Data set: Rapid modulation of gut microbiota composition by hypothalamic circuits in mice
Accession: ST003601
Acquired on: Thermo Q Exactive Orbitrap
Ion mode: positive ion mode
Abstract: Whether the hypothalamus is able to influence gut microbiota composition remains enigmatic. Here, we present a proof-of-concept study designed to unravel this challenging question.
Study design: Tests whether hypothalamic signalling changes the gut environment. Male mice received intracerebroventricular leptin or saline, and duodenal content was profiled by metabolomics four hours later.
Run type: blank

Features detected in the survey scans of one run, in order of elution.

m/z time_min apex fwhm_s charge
79.043 13.54 2.0e4 51 -
165.925 13.64 3.1e5 186 -
83.080 13.64 1.7e5 48 -
60.045 13.64 1.6e5 163 -
138.058 13.64 6.0e4 29 -
90.094 13.64 3.6e4 45 -
299.182 13.64 3.0e4 398 -
311.913 13.64 2.6e4 160 -
222.954 13.64 2.4e4 22 -
157.006 13.64 2.1e4 54 -
198.004 13.64 2.1e4 55 -
393.838 13.64 1.9e4 64 -
170.129 13.64 1.6e4 22 -
96.064 13.70 3.7e5 22 -
72.081 13.70 2.6e5 13 -
83.040 13.70 1.3e5 29 -
82.053 13.70 7.4e4 45 -
226.936 13.70 5.3e4 192 -
267.962 13.70 5.0e4 176 -
222.134 13.70 2.6e4 119 -
203.971 13.70 2.5e4 29 -
164.967 13.70 2.3e4 86 -
156.102 13.70 2.3e4 45 -
64.030 13.70 1.5e4 42 -
362.899 13.75 4.6e4 170 -
83.044 13.75 1.8e4 90 -
293.896 13.81 7.7e4 154 -
209.138 13.81 2.0e4 54 -
91.088 13.81 1.9e4 100 -
249.886 13.81 1.7e4 48 -
60.056 13.81 1.7e4 19 -
164.930 13.86 2.1e4 154 -
187.086 13.86 1.8e4 19 -
74.060 13.91 3.0e5 23 -
110.060 13.91 6.1e4 45 -
114.062 13.91 4.5e4 134 -
117.066 13.91 2.3e4 38 -
156.077 13.91 2.2e4 83 -
232.897 13.91 1.8e4 23 -
520.332 13.91 1.8e4 23 -
96.064 13.97 3.7e5 54 -
72.081 13.97 2.8e5 93 -
378.873 13.97 2.6e4 138 -
502.498 13.97 2.5e4 35 -
190.020 13.97 2.3e4 96 -
208.949 13.97 2.2e4 131 -
135.079 13.97 2.1e4 157 -
114.099 13.97 1.5e4 35 -
227.139 14.02 3.2e4 96 -
392.315 14.02 2.9e4 87 -
173.043 14.02 2.5e4 112 -
170.081 14.02 2.4e4 29 -
158.081 14.02 2.3e4 42 -
149.071 14.02 2.2e4 83 -
192.102 14.02 2.0e4 58 -
177.077 14.02 1.9e4 58 -
196.108 14.02 1.7e4 42 -
81.065 14.07 4.7e4 93 -
114.070 14.13 3.4e4 55 -
400.320 14.13 2.7e4 54 -
209.138 14.13 2.6e4 26 -
135.092 14.13 2.5e4 347 -
171.113 14.13 2.2e4 45 -
138.906 14.13 2.2e4 26 -
174.149 14.13 2.0e4 96 -
111.044 14.13 1.9e4 45 -
426.340 14.13 1.9e4 74 -
240.943 14.18 5.5e4 173 -
183.010 14.18 2.8e4 144 -
115.123 14.18 2.7e4 160 -
215.980 14.18 2.6e4 93 -
231.170 14.18 2.4e4 71 -
126.128 14.18 2.3e4 45 -
183.113 14.18 2.2e4 26 -
355.339 14.18 1.9e4 32 -
284.894 14.18 1.8e4 35 -
223.082 14.18 1.7e4 19 -
85.084 14.34 1.8e4 42 -
423.321 14.34 1.7e4 55 -
123.055 14.39 3.4e5 29 -
249.915 14.39 2.4e4 35 -
165.112 14.39 2.0e4 22 -
68.045 14.39 1.8e4 16 -
372.289 14.39 1.6e4 74 -
198.978 14.50 2.1e4 58 -
328.915 14.50 2.0e4 77 -
182.139 14.50 1.9e4 22 -
65.026 14.50 1.8e4 64 -
244.190 14.50 1.2e4 35 -
82.053 14.55 6.5e4 26 -
96.057 14.55 5.8e4 115 -
81.025 14.55 5.6e4 151 -
253.897 14.55 2.2e4 125 -
144.138 14.55 2.2e4 38 -
181.988 14.61 1.4e5 128 -
139.988 14.61 1.0e5 465 -
90.094 14.61 3.6e4 55 -
125.939 14.61 3.0e4 106 -
226.878 14.61 2.1e4 54 -
291.032 14.61 2.1e4 55 -
